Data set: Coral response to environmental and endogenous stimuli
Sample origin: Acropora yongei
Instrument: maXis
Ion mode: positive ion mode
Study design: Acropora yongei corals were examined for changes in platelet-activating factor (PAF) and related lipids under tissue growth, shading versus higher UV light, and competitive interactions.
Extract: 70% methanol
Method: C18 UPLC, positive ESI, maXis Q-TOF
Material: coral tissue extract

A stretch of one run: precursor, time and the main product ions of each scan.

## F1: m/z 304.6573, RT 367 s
m/z	Intensity
184.0744	100
240.0984	58
181.0241	36
125.0001	29
156.0357	24
180.9529	23
105.1079	22
222.0185	21
136.9324	20
119.0851	19

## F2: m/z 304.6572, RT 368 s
m/z	Intensity
184.0726	100
240.0998	64
181.0271	46
125.0003	43
221.0795	31
228.9786	30
104.1105	29
251.0946	28
224.1111	24
211.1592	24

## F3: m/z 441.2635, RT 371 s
m/z	Intensity
441.2587	100
173.0769	52
222.8969	24
111.1186	23
151.9803	22
282.0615	22
223.1525	21
172.9580	21
183.0629	20
216.1682	19

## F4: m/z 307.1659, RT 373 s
m/z	Intensity
184.0730	100
136.9304	47
112.9901	43
118.9188	43
180.9554	42
210.9662	42
162.9457	26
124.9993	24
192.9569	23
139.0284	21

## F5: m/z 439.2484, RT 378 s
m/z	Intensity
266.2828	100
98.9852	21
267.2828	15
155.0131	14
284.2953	12
294.1436	11
378.1713	10
357.1595	9
339.1564	9
97.0989	9

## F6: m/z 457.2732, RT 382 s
m/z	Intensity
417.2372	100
176.9906	12
266.2824	10
418.2397	8
399.2270	8
284.2946	7
433.2001	6
285.2996	5
195.0010	5
420.2786	5

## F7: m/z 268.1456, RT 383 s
m/z	Intensity
98.9850	100
136.9299	28
210.9664	16
248.1179	13
266.2398	12
174.0669	12
216.9814	12
209.9605	11
138.9359	11
180.0942	10

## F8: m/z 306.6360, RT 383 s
m/z	Intensity
210.9677	100
136.9306	70
261.1531	42
184.0727	30
228.9819	27
239.0825	24
158.0459	24
112.9985	23
204.1531	22
209.9980	22

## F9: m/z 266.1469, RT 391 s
m/z	Intensity
98.9833	100
131.0003	55
119.0226	25
156.0380	22
193.0725	22
162.9238	21
137.0561	20
132.0286	19
162.9416	19
139.0742	19

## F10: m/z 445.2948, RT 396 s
m/z	Intensity
443.2375	100
445.2945	50
233.0499	20
154.9016	19
251.0798	19
121.0659	19
226.0397	19
292.1302	19
339.1399	18
202.0572	18

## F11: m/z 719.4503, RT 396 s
m/z	Intensity
371.2192	100
372.2149	31
373.2303	12
445.2939	9
433.0096	9
369.2049	8
341.1476	7
184.0745	7
368.2336	7
371.2756	7

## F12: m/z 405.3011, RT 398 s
m/z	Intensity
341.1764	100
359.1913	67
342.1790	37
153.0273	29
377.1979	22
405.3005	18
243.0904	17
360.1900	16
247.0752	16
347.1877	15

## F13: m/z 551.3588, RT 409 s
m/z	Intensity
551.3521	100
184.0726	58
462.2673	23
461.2580	17
317.2187	15
185.0768	15
107.9637	14
341.1984	13
195.0059	13
250.0523	13

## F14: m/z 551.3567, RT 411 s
m/z	Intensity
551.3536	100
184.0743	71
367.3179	34
98.9869	23
135.0000	20
342.3104	20
443.0645	20
206.1258	20
209.0735	20
411.7351	19

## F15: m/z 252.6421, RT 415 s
m/z	Intensity
136.9292	100
154.9402	33
118.9200	25
172.9500	23
140.9204	19
136.9723	13
234.0075	12
159.0755	11
190.9575	11
205.1151	11

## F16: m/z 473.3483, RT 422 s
m/z	Intensity
473.3428	100
282.9245	20
407.1707	20
231.0882	19
378.8453	17
345.2324	16
216.9853	16
269.0071	16
300.9166	16
135.0044	15

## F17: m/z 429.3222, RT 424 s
m/z	Intensity
387.2207	100
196.9723	77
238.1606	75
161.0979	68
375.1787	68
199.1457	64
216.0047	63
312.2908	62
389.2517	60
183.9798	58

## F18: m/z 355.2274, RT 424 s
m/z	Intensity
131.0844	100
122.0940	66
134.0933	65
119.0821	50
121.0898	50
117.0703	47
160.1113	42
105.0673	42
143.0848	42
157.1014	41

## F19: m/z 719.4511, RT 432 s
m/z	Intensity
245.1129	100
184.0718	84
371.2175	52
246.1198	45
213.1288	35
371.1778	33
353.2035	29
372.2153	28
369.2248	26
289.1405	24

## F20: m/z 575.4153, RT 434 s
m/z	Intensity
575.4075	100
451.5532	13
470.0201	13
398.8776	13
256.9057	13
161.0671	12
545.7925	11
464.3593	11
320.1071	11
386.1779	10

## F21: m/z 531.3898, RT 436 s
m/z	Intensity
531.3843	100
194.9353	11
351.2148	10
446.1731	10
367.1913	9
109.1032	8
220.9312	8
371.1489	8
171.0993	8
436.9978	8

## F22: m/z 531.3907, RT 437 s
m/z	Intensity
531.3885	100
249.1538	19
307.1143	19
372.8617	18
473.2887	18
279.2014	16
319.1899	15
107.9652	15
353.2064	15
232.9255	15

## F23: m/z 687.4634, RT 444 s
m/z	Intensity
381.2405	100
329.2073	39
382.2442	27
353.2059	14
330.9075	11
397.8373	11
403.2901	11
383.2502	10
354.2053	9
353.2695	9

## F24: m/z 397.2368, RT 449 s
m/z	Intensity
341.1759	100
206.0736	84
128.9911	79
138.0620	79
185.0604	75
165.1590	74
148.0822	73
154.0552	71
251.1169	71
223.0093	70

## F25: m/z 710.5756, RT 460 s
m/z	Intensity
355.2252	100
378.3351	85
356.2262	47
379.3327	32
379.2326	28
348.9958	14
536.7782	14
708.4473	14
331.9509	13
494.9708	13

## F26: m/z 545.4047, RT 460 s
m/z	Intensity
545.4018	100
278.1711	31
205.0896	25
389.1405	23
194.9355	23
267.1920	23
131.0815	22
225.1847	20
360.8922	20
354.8497	19

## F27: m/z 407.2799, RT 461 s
m/z	Intensity
407.2744	100
295.1558	41
149.0214	29
281.1825	20
228.1602	15
248.2122	14
297.2103	12
308.1300	12
123.0381	12
296.1543	11

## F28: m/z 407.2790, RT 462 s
m/z	Intensity
407.2759	100
295.1468	20
281.1743	16
146.9755	10
317.2122	10
229.1592	9
127.1110	9
135.0831	9
149.0206	9
167.0344	8

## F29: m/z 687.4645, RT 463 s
m/z	Intensity
355.2240	100
356.2277	42
226.9518	26
558.1837	20
262.9154	19
299.1965	18
97.0637	18
185.0772	18
347.9052	17
389.2271	17

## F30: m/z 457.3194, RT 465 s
m/z	Intensity
457.3142	100
313.2072	19
233.1170	11
236.9277	9
177.0681	9
245.0433	8
331.2159	8
340.1564	8
215.0377	7
442.2024	7

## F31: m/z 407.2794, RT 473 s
m/z	Intensity
281.1699	100
407.2789	76
185.1285	27
227.1899	24
213.1677	22
121.1022	21
163.1069	20
345.1842	20
282.1823	19
169.0476	19

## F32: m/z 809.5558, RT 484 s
m/z	Intensity
429.2544	100
403.2785	58
404.2961	53
427.2456	47
428.2392	36
383.2588	33
430.2622	26
419.2640	25
104.1044	22
446.2748	22

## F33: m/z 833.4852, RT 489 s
m/z	Intensity
833.4810	100
184.0736	62
226.9503	16
383.2597	11
416.8992	10
283.2022	10
830.5810	9
562.2953	9
186.0774	9
537.3590	9

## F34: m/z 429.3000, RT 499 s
m/z	Intensity
411.2880	100
412.2839	22
159.9681	17
177.1235	17
319.2361	17
280.9366	17
295.1861	16
313.2022	16
149.0287	15
303.1755	15

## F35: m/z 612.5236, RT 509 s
m/z	Intensity
612.5184	100
297.2059	63
239.2367	26
199.1454	17
169.1009	16
151.1424	15
413.2060	15
135.0022	14
105.0691	13
171.1021	13

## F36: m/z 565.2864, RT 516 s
m/z	Intensity
565.2811	100
158.9646	50
537.2751	34
283.0209	32
107.9658	30
407.1992	29
547.2744	28
301.1714	28
563.1867	27
294.9526	26

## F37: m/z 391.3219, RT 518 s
m/z	Intensity
179.1448	100
391.3166	30
180.1470	26
95.0878	20
209.0838	18
123.0791	17
147.1132	17
137.1336	16
315.2590	16
193.1560	16

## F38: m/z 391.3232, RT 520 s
m/z	Intensity
123.0794	100
335.2606	44
137.1333	37
165.1313	30
131.0893	22
336.2540	20
110.1077	19
180.1397	19
317.2834	18
201.1586	18

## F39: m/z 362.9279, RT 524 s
m/z	Intensity
158.9600	100
361.2454	65
181.1555	51
306.9945	46
245.1138	44
184.0708	43
307.2108	43
276.1625	42
318.1264	41
149.0185	40

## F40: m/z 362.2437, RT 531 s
m/z	Intensity
362.2408	100
179.1406	24
158.9622	21
149.0238	16
137.0960	14
185.8849	10
156.9843	10
249.1725	10
194.1086	10
233.1016	10

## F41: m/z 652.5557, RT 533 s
m/z	Intensity
652.5507	100
207.1737	27
165.1649	21
650.5402	21
189.1644	15
649.4557	15
162.1353	13
319.1547	13
171.0661	13
226.9540	13

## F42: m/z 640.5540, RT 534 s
m/z	Intensity
640.5514	100
297.2058	28
638.5353	12
267.2716	11
226.9524	8
215.1048	5
267.1218	5
197.1568	5
177.1713	5
224.8806	5

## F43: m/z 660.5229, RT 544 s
m/z	Intensity
518.4921	100
519.4977	67
500.4821	48
262.2555	45
501.4875	24
263.2549	23
256.2564	18
280.2668	14
502.4905	12
599.4596	12

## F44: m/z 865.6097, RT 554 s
m/z	Intensity
495.2982	100
393.2979	52
496.3021	19
443.3094	18
497.3023	17
394.3099	16
463.9097	9
338.9566	8
354.9248	8
413.2505	8

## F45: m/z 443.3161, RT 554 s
m/z	Intensity
411.2869	100
443.3195	91
412.2898	24
413.2893	15
389.3055	10
226.1687	10
441.3156	8
441.2319	8
158.9630	7
318.1598	7

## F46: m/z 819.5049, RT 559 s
m/z	Intensity
819.4995	100
420.9028	8
393.2967	6
226.9540	6
517.2803	5
218.9300	5
346.9090	5
370.9301	5
379.9146	5
322.2040	5

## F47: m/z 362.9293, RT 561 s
m/z	Intensity
158.9691	100
121.0988	68
121.0221	61
140.9584	53
159.1209	53
162.9342	53
207.1384	47
211.1475	40
361.2366	37
123.0779	27

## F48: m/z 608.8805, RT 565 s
m/z	Intensity
200.9495	100
226.9548	26
356.0641	25
296.1565	24
158.9697	24
255.2250	23
251.1229	21
172.9573	19
365.2327	19
369.7842	19

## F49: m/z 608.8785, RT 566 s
m/z	Intensity
200.9505	100
336.9232	29
201.9545	29
229.0016	22
356.0717	18
607.3470	18
188.1157	17
280.9049	17
269.9863	16
134.9970	16

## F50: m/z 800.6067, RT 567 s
m/z	Intensity
800.6013	100
226.9510	37
185.0742	22
132.1019	22
466.5577	21
310.9235	20
519.1594	19
531.9933	19
158.9601	18
664.7374	18

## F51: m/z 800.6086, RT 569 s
m/z	Intensity
800.6050	100
158.9651	17
458.8619	17
226.9524	15
462.8721	13
181.0814	12
132.1022	12
466.5160	10
784.6097	10
429.2293	10

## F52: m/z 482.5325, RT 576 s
m/z	Intensity
482.5280	100
226.2457	24
220.9556	22
441.2892	20
107.9716	18
237.1055	16
325.2131	15
235.1331	15
254.2849	15
279.0987	15

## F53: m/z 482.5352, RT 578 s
m/z	Intensity
301.1446	100
254.2829	99
321.1838	96
465.5132	88
224.1735	85
480.5659	85
107.9651	84
256.2844	79
213.0081	75
407.1280	70

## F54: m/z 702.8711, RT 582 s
m/z	Intensity
226.9526	100
362.9285	32
338.9718	22
488.8849	22
158.9638	21
641.8598	20
441.2570	19
206.1145	18
176.9806	17
200.9528	17

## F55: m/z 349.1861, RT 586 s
m/z	Intensity
349.1817	100
240.0592	12
308.2628	8
347.2547	8
196.9694	8

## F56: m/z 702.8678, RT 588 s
m/z	Intensity
226.9492	100
158.9623	39
294.9326	30
362.9265	21
123.9423	20
277.1094	19
361.2281	18
531.3090	17
190.9325	16
415.9727	16

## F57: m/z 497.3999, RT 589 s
m/z	Intensity
497.3936	100
158.9613	41
226.9505	15
239.1169	5
296.1222	5
371.2244	5
391.1398	4
121.0588	4
204.9122	4
493.5575	4

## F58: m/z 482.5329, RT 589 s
m/z	Intensity
480.5437	100
482.5303	73
464.5133	50
254.2791	17
119.0418	15
249.0676	15
267.1845	14
273.1904	14
275.9142	14
184.8896	13

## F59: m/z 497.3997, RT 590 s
m/z	Intensity
497.3970	100
158.9632	19
226.9514	19
495.2499	4
479.3994	3
191.1007	3
495.5689	3
270.0756	3
456.3196	3
227.9483	3

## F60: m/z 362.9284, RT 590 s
m/z	Intensity
158.9655	100
90.9810	67
150.1360	42
163.1451	37
230.0681	37
200.2141	34
102.0917	33
102.9481	30
159.9655	30
305.1432	29
